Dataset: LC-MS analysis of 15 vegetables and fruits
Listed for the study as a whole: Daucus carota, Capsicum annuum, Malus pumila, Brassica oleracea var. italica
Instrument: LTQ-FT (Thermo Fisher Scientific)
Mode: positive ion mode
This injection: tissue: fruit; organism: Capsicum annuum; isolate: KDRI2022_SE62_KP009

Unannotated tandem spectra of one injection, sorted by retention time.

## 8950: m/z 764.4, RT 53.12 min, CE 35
463.3 = 999
445.3 = 896
711.2 = 825
693.1 = 788
746.4 = 726
675.2 = 650
283.2 = 624
489.3 = 480
748.3 = 444
738.6 = 405
255.2 = 392
301.3 = 389
427.3 = 352
513.1 = 340

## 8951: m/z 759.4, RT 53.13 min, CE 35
613.3 = 999
740.8 = 996
597.2 = 786
715.6 = 567
537.2 = 491
716.4 = 470
428.9 = 458
723.5 = 408
741.9 = 391
538.1 = 289
695.4 = 267
711.3 = 217
714.4 = 217
569.8 = 212

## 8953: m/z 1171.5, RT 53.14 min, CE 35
910.5 = 999
1153.3 = 899
435.5 = 793
753.4 = 740
918.2 = 332
635.7 = 327
905.0 = 305
1140.9 = 282

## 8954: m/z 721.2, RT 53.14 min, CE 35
541.6 = 999
677.7 = 589
559.5 = 578
703.5 = 470
432.0 = 367
506.3 = 279
325.3 = 272
647.6 = 239
238.4 = 221
686.4 = 179
678.5 = 169
267.3 = 168
639.6 = 160
314.3 = 149

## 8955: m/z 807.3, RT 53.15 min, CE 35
775.3 = 999
645.2 = 470
613.3 = 421
684.3 = 102
652.3 = 54
522.2 = 35
757.3 = 33
490.2 = 22
492.2 = 20

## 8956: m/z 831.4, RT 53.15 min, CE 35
503.2 = 999
718.3 = 604
390.3 = 427
621.2 = 322
813.5 = 271
474.2 = 173
358.2 = 159
293.1 = 154
604.2 = 130
440.1 = 73
477.3 = 54
803.4 = 43
603.5 = 41
650.4 = 39

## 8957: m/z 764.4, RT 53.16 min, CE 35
445.1 = 999
463.0 = 735
283.1 = 659
693.3 = 556
265.3 = 247
427.2 = 231
746.3 = 224
654.3 = 203
710.9 = 199
255.2 = 184
657.3 = 179
227.2 = 177
584.2 = 167
571.4 = 152

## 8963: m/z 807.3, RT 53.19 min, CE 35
775.3 = 999
645.4 = 575
613.2 = 387
684.2 = 143
644.7 = 63
652.2 = 49
522.3 = 35
757.4 = 23

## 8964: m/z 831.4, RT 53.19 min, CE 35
503.2 = 999
718.3 = 722
390.2 = 524
621.2 = 317
813.5 = 258
293.1 = 200
358.1 = 190
474.2 = 164
604.3 = 142
502.5 = 90
477.3 = 76
440.2 = 73
650.4 = 68
803.4 = 56

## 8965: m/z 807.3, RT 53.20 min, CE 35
775.3 = 999
645.2 = 476
776.2 = 391
613.3 = 348
614.2 = 92
684.2 = 84
646.3 = 81
652.3 = 40
522.2 = 30
685.2 = 27
757.3 = 23

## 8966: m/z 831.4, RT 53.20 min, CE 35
503.2 = 999
718.3 = 514
390.2 = 374
504.2 = 254
621.2 = 240
719.3 = 223
813.4 = 221
293.1 = 195
358.1 = 135
604.2 = 122
814.5 = 121
474.1 = 117
622.3 = 96
391.2 = 83

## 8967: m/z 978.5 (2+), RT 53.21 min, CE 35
710.5 = 999
473.2 = 933
873.8 = 861
436.8 = 742
946.3 = 640
831.5 = 492
559.6 = 343
